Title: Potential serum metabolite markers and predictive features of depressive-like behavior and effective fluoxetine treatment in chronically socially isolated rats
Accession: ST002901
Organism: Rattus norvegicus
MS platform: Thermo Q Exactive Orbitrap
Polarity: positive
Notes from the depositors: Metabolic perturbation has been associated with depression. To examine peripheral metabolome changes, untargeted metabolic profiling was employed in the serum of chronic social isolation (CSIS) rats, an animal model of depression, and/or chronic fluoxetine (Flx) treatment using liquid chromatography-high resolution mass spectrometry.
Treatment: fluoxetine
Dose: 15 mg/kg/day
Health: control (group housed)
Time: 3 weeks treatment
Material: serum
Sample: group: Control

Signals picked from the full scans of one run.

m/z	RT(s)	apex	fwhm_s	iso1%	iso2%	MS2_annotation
162.1119	609	4.2e6	13	-	-	C7H16NO3+
257.1462	609	2.4e6	16	-	-	C10H22N2NaO4+
140.0678	609	2.2e6	19	-	-
70.0648	609	2.1e6	13	-	-
177.1341	612	1.2e7	10	5	-
182.9846	612	2.6e6	13	-	-
116.0704	615	6.3e8	13	6	-	C5H10NO2+
122.0840	615	5.1e7	10	-	-
81.0445	615	7.9e6	13	-	-
60.0557	615	5.0e6	16	-	-
75.0754	615	3.3e6	13	-	-
231.1331	615	2.9e6	10	-	-
117.0674	615	2.3e6	13	-	-
71.0684	615	2.1e6	13	-	-
121.0806	615	1.8e6	10	-	-
83.0602	618	8.1e7	13	-	-
160.0963	618	6.5e6	13	-	-
132.0764	622	3.6e6	10	-	-
100.0755	622	2.8e6	33	-	-
105.0737	622	1.6e6	10	8	-
245.1488	625	4.4e6	17	10	-	C11H21N2O4+
104.1067	625	2.6e6	36	-	-
83.0602	628	8.1e7	17	5	-
81.0446	628	8.2e6	23	5	-
95.0602	628	3.2e6	33	-	-	C5H7N2+
141.1131	628	2.4e6	20	6	1
62.0602	638	5.2e6	10	3	-
132.1016	638	1.9e6	36	-	-	C6H14NO2+
74.0963	638	1.8e6	30	-	-
162.1121	645	1.1e9	13	8	1	C7H16NO3+
200.0679	645	5.0e7	13	8	7
163.1094	645	4.0e6	16	9	-
122.9243	648	4.8e7	13	-	-
79.9895	648	4.4e7	13	2	9
290.8463	648	2.9e7	13	-	-
206.8854	648	2.1e7	13	-	-
292.8443	648	7.9e6	13	-	-
458.7687	648	7.6e6	13	-	-
124.9224	648	6.8e6	10	-	-
542.7300	648	5.4e6	13	-	-
374.8073	648	5.3e6	13	-	-
208.8834	648	4.5e6	13	-	-
626.6911	648	2.8e6	13	-	-
544.7281	648	2.8e6	13	-	-
79.9896	652	2.9e7	10	3	14
189.1229	658	2.0e6	10	-	-
132.1015	661	2.1e6	52	-	-	C6H14NO2+
144.1016	661	1.8e6	39	-	-	C7H14NO2+
158.1003	661	1.6e6	13	-	-
229.1541	665	1.8e7	23	11	-	C11H21N2O3+
265.1110	665	1.0e7	17	13	1	Thiamine, C12H17N4OS [M]+
238.0986	665	9.4e6	39	-	-	Ketamine, C13H16ClNO [M+H]+
81.0446	665	8.0e6	39	-	-	C4H5N2+
143.0812	665	5.3e6	13	-	-
122.0710	665	4.3e6	17	7	-	C6H8N3+
144.0475	665	2.0e6	17	5	-
74.0963	665	1.8e6	33	4	-
188.1025	668	1.2e7	16	8	-	C7H14N3O3+
118.0860	668	9.0e6	33	5	-
95.0602	668	3.1e6	66	-	-	C5H7N2+
147.0219	668	2.3e6	13	-	-
126.0217	671	2.3e8	13	2	1
83.0602	671	8.5e7	36	5	-
132.0652	671	4.3e7	13	6	-
251.0358	671	1.8e7	10	-	-
90.0547	671	1.2e7	10	-	-
167.0480	671	9.9e6	10	-	-	C4H11N2O3S+
143.0481	671	8.9e6	10	-	-
148.0035	671	2.7e6	13	-	-
127.0210	671	1.8e6	13	-	-
212.1024	671	1.8e6	13	-	-
147.0760	671	1.7e6	13	-	-
86.0598	671	1.6e6	13	-	-
219.1334	675	1.6e7	10	-	-	C9H19N2O4+
116.0704	675	4.0e6	36	-	-
100.0755	675	2.2e6	26	-	-
215.0690	675	2.1e6	13	-	-
217.1541	675	1.6e6	10	-	-	C10H21N2O3+
120.0653	678	1.4e8	13	5	-
74.0599	678	1.2e7	13	-	-
91.0580	678	8.4e6	13	13	-
125.0757	678	7.7e6	13	-	-
64.0158	678	1.8e6	16	-	-
83.0603	681	6.8e7	16	-	-
263.1455	681	1.4e7	10	-	-	C8H19N6O4+
241.1539	681	2.2e6	29	-	-
132.0765	684	5.5e8	10	5	-
136.0478	684	2.7e7	10	-	-
175.1073	684	1.7e7	13	8	-	C7H15N2O3+
197.0891	684	7.6e6	13	6	-
133.0735	684	6.0e6	10	-	-
164.0289	684	5.6e6	13	-	-
219.0710	684	4.3e6	10	-	-
134.0184	684	2.4e6	10	-	-
155.0616	684	2.3e6	10	-	-
100.0755	684	2.1e6	29	-	-
64.0158	691	2.3e8	13	0	-
90.9765	691	1.0e8	23	1	-
158.9638	691	7.6e7	26	2	1
135.0025	691	2.2e6	33	4	-
226.9421	691	1.5e6	26	-	-
226.9510	694	1.9e8	26	3	1
362.9254	694	6.0e7	26	6	2
430.9129	694	5.6e7	26	6	2
294.9381	694	4.0e7	29	4	2
498.9002	694	3.9e7	23	7	3
566.8873	694	3.0e7	20	9	3
132.0029	694	2.7e7	20	3	1
634.8745	694	2.5e7	20	9	4
702.8615	694	1.8e7	20	10	4
770.8486	694	1.3e7	20	12	4
838.8359	694	9.3e6	16	14	5
65.0192	694	5.5e6	26	-	-
240.9664	694	5.5e6	29	5	-
444.9282	694	4.0e6	23	8	-
804.8424	694	3.8e6	16	11	-
376.9409	694	3.6e6	23	6	-
736.8553	694	3.3e6	16	9	-
512.9157	694	3.0e6	23	10	3
668.8680	694	2.7e6	16	10	-
580.9030	694	2.6e6	20	13	3
648.8898	694	2.4e6	20	9	-
308.9536	694	2.2e6	23	6	-
172.9794	694	2.2e6	29	-	-
64.0176	694	2.1e6	20	3	-
872.8295	694	2.1e6	16	17	-
600.8808	694	1.8e6	16	8	-
716.8770	694	1.6e6	20	-	-
64.0159	698	2.0e8	26	0	-
105.0422	698	1.4e8	20	5	-
83.0602	701	6.7e7	13	0	-
129.0656	704	4.2e7	10	5	-	C5H9N2O2+
173.0295	704	1.5e7	10	-	-
214.0058	704	1.3e7	13	5	-
192.0239	704	1.0e7	13	-	-
281.9929	704	9.7e6	13	-	-
81.0446	704	5.4e6	23	-	-
349.9802	704	4.3e6	13	-	-
417.9674	704	4.2e6	13	-	-
118.0609	704	4.0e6	10	-	-	C3H8N3O2+
309.0037	704	3.4e6	10	-	-
485.9551	704	3.2e6	13	-	-
553.9420	704	2.6e6	13	-	-
621.9293	704	2.0e6	13	-	-
162.0246	704	2.0e6	10	-	-
116.0704	704	1.8e6	23	-	-
689.9164	704	1.6e6	13	-	-
64.0159	707	1.1e8	23	-	-
231.1698	707	1.6e6	13	-	-
104.1068	714	1.7e6	39	-	-
83.0602	717	7.7e7	23	5	-
327.0143	717	1.4e7	13	-	-
259.0271	717	9.9e6	10	6	-
395.0016	717	6.2e6	13	-	-
462.9888	717	3.7e6	10	-	-
252.0770	717	2.2e6	13	-	-
495.0650	717	2.1e6	10	-	-
76.0390	717	1.9e6	13	-	-
230.0952	717	1.9e6	13	-	-
132.1017	717	1.8e6	29	-	-
147.0762	720	1.2e8	13	6	1	Glutamine, C5H10N2O3 [M+H]+
191.0400	720	7.8e7	13	6	1
130.0497	720	7.7e7	13	6	-
169.0580	720	1.8e7	13	-	-
359.0904	720	1.2e7	13	-	-
84.0443	720	6.4e6	10	-	-	C4H6NO+
171.0761	720	6.1e6	13	-	-
120.0030	720	4.3e6	13	-	-
427.0778	720	3.9e6	10	-	-
90.0548	724	2.1e6	93	-	-
188.0349	724	2.0e6	16	-	-
166.0530	727	5.1e6	13	5	4	Methionine sulfoxide, C5H11NO3S [M+H]+
106.0491	727	3.4e6	19	-	-
81.0448	730	5.8e6	20	-	-	C4H5N2+
106.0497	733	6.3e7	16	3	1
133.0606	733	1.9e7	13	4	-
212.1002	733	5.1e6	13	-	-
110.0568	733	4.2e6	13	-	-
150.0135	733	3.8e6	13	-	-
190.1183	733	3.1e6	13	-	-
88.0392	733	2.9e6	10	4	-
177.0244	733	2.5e6	13	-	-
60.0446	733	2.0e6	13	4	-
162.1122	733	2.0e6	29	-	-	C7H16NO3+
155.0424	733	1.6e6	13	-	-
83.0602	736	6.6e7	20	-	-
81.0447	736	7.2e6	16	-	-	C4H5N2+
95.0602	740	2.9e6	42	-	-	C5H7N2+
81.0447	743	7.2e6	37	-	-	C4H5N2+
132.1017	743	1.7e6	96	-	-	C6H14NO2+
129.1020	756	2.0e6	17	6	-	C6H13N2O+
205.0815	760	7.4e6	13	7	-	Glutamylglycine, C7H12N2O5 [M+H]+
113.1071	760	3.7e6	17	7	-	1,4-Diazabicyclo[2.2.2]octane, C6H12N2 [M+H]+
176.1026	766	4.8e7	13	7	1	Citrulline, C6H13N3O3 [M+H]+
159.0761	766	3.3e7	13	7	-
198.0844	766	1.6e7	13	7	-
84.0635	766	3.5e6	26	-	-
100.0755	766	3.0e6	63	-	-
95.0602	766	2.9e6	33	-	-	C5H7N2+
113.0706	766	2.6e6	13	-	-	C5H9N2O+
116.0704	766	2.3e6	103	-	-	C5H10NO2+
216.0628	780	2.0e6	10	6	-
276.1184	783	2.6e6	13	10	-	C10H18N3O6+
81.0447	796	6.4e6	76	-	-	C4H5N2+
95.0602	796	2.6e6	86	-	-	C5H7N2+
104.1068	796	1.6e6	27	-	-	C5H14NO [M]+
255.0639	803	4.5e6	10	7	4
182.9848	810	3.5e6	13	4	6
632.8156	813	1.8e6	20	60	-
100.0755	823	3.1e6	40	-	-
258.1096	840	1.7e8	16	9	1	C8H21NO6P+
83.0602	840	9.3e7	30	4	-
280.0912	840	2.2e7	16	8	1	Glycero-3-phosphocholine, C8H20NO6P [M+Na]+
537.1936	840	9.0e6	16	16	3	C16H40N2NaO12P2+
84.0635	840	4.4e6	13	-	-
515.2116	840	4.1e6	13	16	-	C16H41N2O12P2+
104.1068	840	2.4e6	46	6	-	C5H14NO+
184.0729	840	1.8e6	16	4	-	C5H15NO4P+
118.0860	846	2.4e6	23	5	-	C5H12NO2+
74.0963	846	1.6e6	23	-	-
81.0447	849	6.1e6	46	-	-	C4H5N2+
100.0755	876	3.7e6	40	-	-
95.0602	876	2.1e6	13	-	-
81.0447	889	5.6e6	17	5	1
95.0602	892	2.3e6	132	-	-	C5H7N2+
83.0602	896	5.8e7	40	-	-
203.1499	896	7.4e6	27	9	-	C8H18N4O2 [M+H]+
151.0350	899	4.0e6	69	4	14
104.1068	899	1.8e6	60	-	-	C5H14NO [M]+
81.0447	909	5.4e6	20	-	-
74.0963	909	1.7e6	60	-	-
118.0860	912	1.9e6	66	-	-	C5H12NO2+
83.0602	915	6.1e7	53	-	-
249.0446	919	1.6e6	16	-	-
188.1390	922	1.9e7	13	9	-	NIL, C8H17N3O2 [M+H]+
104.1068	935	1.5e6	40	-	-
189.1343	945	3.5e6	23	8	-	C7H17N4O2+
174.1234	948	5.5e6	17	7	-
100.0755	948	5.5e6	17	5	-	C5H10NO+
74.0963	952	1.9e6	53	-	-
170.0921	955	1.3e7	13	8	1
100.0755	955	5.7e6	33	5	-	C5H10NO+
124.0867	955	3.2e6	13	7	-	C6H10N3+
156.0765	968	1.0e8	16	7	-
110.0711	968	2.6e7	16	5	-	C5H8N3+
165.0877	971	3.0e7	16	-	-
118.0789	971	9.7e6	16	-	-
178.0583	971	3.2e6	16	11	-
182.9847	978	1.9e6	16	-	-
161.1281	984	2.0e7	13	7	-
130.0859	984	3.6e6	13	7	-	C6H12NO2+
175.1434	988	1.2e7	13	9	-	C8H19N2O2+
175.1186	991	1.3e8	13	7	1	C6H15N4O2+
83.0602	991	7.4e7	42	-	-	C4H7N2+
185.1267	991	2.8e7	13	-	-
130.0972	991	2.2e6	10	-	-
116.0703	991	2.0e6	26	-	-	C5H10NO2+
176.1159	991	1.9e6	13	-	-
158.0921	991	1.8e6	13	-	-
349.2293	991	1.7e6	13	13	7
197.1003	991	1.6e6	16	6	-
104.1067	991	1.6e6	76	-	-	C5H14NO [M]+
170.0921	997	3.4e7	13	8	-	C7H12N3O2+
191.1385	997	2.7e6	13	8	-	C8H19N2O3+
123.0852	997	1.9e6	175	11	-
302.1337	1004	1.6e6	17	13	-	C12H20N3O6+
84.0805	1008	1.6e6	20	-	-
81.0446	1011	5.4e6	23	-	-	C4H5N2+
118.0860	1011	2.0e6	69	-	-
147.1124	1014	2.5e8	13	0	-
130.0860	1014	1.3e8	13	7	-	C6H12NO2+
83.0602	1014	7.5e7	26	5	-	C4H7N2+
148.1157	1014	1.7e7	13	2	-
155.1265	1014	1.4e7	13	-	-
84.0805	1014	1.4e7	10	5	-
137.1031	1014	6.8e6	13	-	-
129.1020	1014	4.8e6	13	5	-
246.1805	1024	5.0e6	17	10	-
100.0755	1031	3.5e6	16	-	-
70.0650	1031	2.0e6	10	11	-
133.0969	1034	6.6e7	16	4	-
116.0704	1034	3.4e7	16	6	-	C5H9NO2 [M+H]+
189.1594	1037	6.9e7	13	10	-
83.0602	1037	6.1e7	40	5	-	C4H7N2+
70.0651	1037	4.9e6	20	5	-
81.0447	1050	4.8e6	40	-	-	C4H5N2+
74.0963	1050	2.0e6	56	-	-
118.0860	1050	1.6e6	26	-	-
74.0963	1067	1.9e6	13	-	-
81.0447	1080	4.7e6	13	-	-
104.1068	1080	1.9e6	20	-	-
83.0602	1084	4.8e7	83	5	-
74.0963	1084	2.2e6	20	5	-
123.0852	1084	2.1e6	59	-	-
118.0860	1084	1.8e6	23	-	-	C5H12NO2+
309.1647	1087	3.7e6	13	12	-
83.0603	1090	3.8e7	13	-	-
74.0963	1107	2.0e6	17	-	-
81.0446	1123	4.5e6	20	-	-
100.0755	1127	3.9e6	103	-	-	C5H10NO+
123.0852	1127	2.2e6	46	-	-
118.0860	1127	1.5e6	23	-	-	C5H12NO2+
74.0963	1143	2.4e6	13	-	-
240.0958	1146	3.1e6	915	-	-
104.1068	1150	1.8e6	26	-	-	C5H14NO [M]+
224.0832	1150	1.5e6	569	13	33	C12H15ClNO+
74.0963	1153	2.5e6	16	-	-
81.0447	1163	4.0e6	43	-	-	C4H5N2+
112.0867	1176	4.3e6	10	-	-
83.0602	1179	5.0e7	43	-	-
100.0755	1179	4.1e6	89	-	-	C5H10NO+
74.0963	1179	2.0e6	43	-	-
112.0867	1183	1.7e7	13	6	-	Histamine, C5H9N3 [M+H]+
95.0602	1186	2.7e6	23	-	-	C5H7N2+
81.0447	1196	3.9e6	23	-	-	C4H5N2+
208.0389	1206	2.3e6	36	8	-
167.0125	1209	9.3e6	39	5	1
181.0280	1209	2.4e6	39	6	-
139.0176	1209	1.5e6	39	4	-
83.0602	1215	5.2e7	26	-	-
104.1068	1215	1.6e6	13	-	-	C5H14NO+
83.0602	1225	5.0e7	13	-	-
81.0447	1229	4.1e6	43	5	1	C4H5N2+
104.1068	1229	1.7e6	20	-	-	C5H14NO [M]+
83.0603	1242	4.1e7	13	7	-
74.0963	1242	1.9e6	13	-	-
104.1068	1245	1.7e6	13	-	-	C5H14NO [M]+
83.0602	1248	5.5e7	13	5	-
81.0447	1248	4.8e6	26	-	-	C4H5N2+
100.0755	1248	4.0e6	20	-	-	C5H10NO+
123.0852	1248	2.7e6	125	9	-
74.0963	1248	2.6e6	13	-	-
95.0602	1248	1.8e6	118	-	-	C5H7N2+
83.0603	1255	4.0e7	13	7	-
104.1068	1265	1.8e6	40	-	-	C5H14NO [M]+
83.0602	1268	4.8e7	26	0	-
100.0755	1268	4.3e6	20	-	-	C5H10NO+
100.0755	1278	4.2e6	43	-	-	C5H10NO+
72.0807	1284	2.1e6	16	5	-
72.0807	1288	2.1e6	20	5	-
89.1071	1291	1.7e6	20	5	-	C4H13N2+
72.0807	1294	1.7e6	23	6	-
81.0447	1301	4.3e6	30	-	-
74.0963	1301	2.4e6	59	-	-
104.1068	1301	1.9e6	40	-	-	C5H14NO [M]+
81.0447	1317	3.4e6	16	-	-
83.0602	1347	5.9e7	16	-	-
123.0852	1347	2.2e6	60	-	-
83.0603	1367	4.2e7	13	-	-
154.9899	1370	3.8e6	17	4	-
182.9848	1374	9.7e6	30	5	-
197.0004	1374	5.6e6	30	5	-
100.0755	1374	4.2e6	63	-	-	C5H10NO+
123.0852	1374	2.2e6	37	-	-
74.0963	1374	2.1e6	93	-	-
138.9950	1374	1.7e6	27	1	-
144.9819	1374	1.7e6	126	-	-
83.0602	1377	4.6e7	13	-	-
81.0447	1377	3.8e6	17	-	-
104.1068	1384	1.5e6	23	-	-
83.0603	1390	4.1e7	13	-	-
104.1068	1407	1.7e6	20	-	-
83.0602	1410	4.3e7	33	-	-
123.0852	1420	2.1e6	79	10	-
104.1068	1430	1.5e6	13	-	-
83.0602	1434	4.5e7	40	-	-
83.0602	1457	4.9e7	40	5	-
100.0755	1476	4.1e6	23	-	-	C5H10NO+
84.0636	1476	2.4e6	40	-	-
104.1068	1476	1.7e6	46	-	-
95.0602	1476	1.7e6	43	-	-	C5H7N2+
104.1068	1490	1.6e6	17	-	-
74.0963	1493	1.7e6	10	-	-
100.0755	1496	4.0e6	66	-	-	C5H10NO+
81.0447	1499	4.9e6	13	5	1
84.0635	1506	2.4e6	10	-	-
95.0602	1509	2.1e6	33	-	-	C5H7N2+
74.0963	1509	2.1e6	40	-	-
123.0852	1509	2.0e6	30	-	-
84.0636	1516	2.7e6	33	-	-
95.0602	1519	2.4e6	17	-	-	C5H7N2+
74.0963	1519	2.3e6	46	-	-
83.0602	1529	5.4e7	53	-	-
74.0964	1536	1.9e6	13	-	-
95.0602	1539	2.5e6	13	-	-	C5H7N2+
123.0852	1539	1.8e6	13	-	-
83.0602	1543	5.5e7	17	-	-
81.0446	1546	6.4e6	23	-	-
104.1068	1549	2.3e6	60	-	-	C5H14NO [M]+
123.0852	1549	1.8e6	57	-	-
83.0602	1559	5.8e7	43	-	-
95.0602	1562	2.6e6	30	-	-	C5H7N2+
104.1068	1569	2.0e6	13	-	-
74.0963	1569	1.8e6	33	-	-
84.0635	1583	3.2e6	50	-	-
104.1068	1589	2.0e6	20	-	-	C5H14NO [M]+
81.0447	1596	7.2e6	60	-	-
74.0963	1613	1.7e6	44	-	-
83.0602	1616	6.6e7	50	-	-
95.0602	1616	3.2e6	47	-	-	C5H7N2+
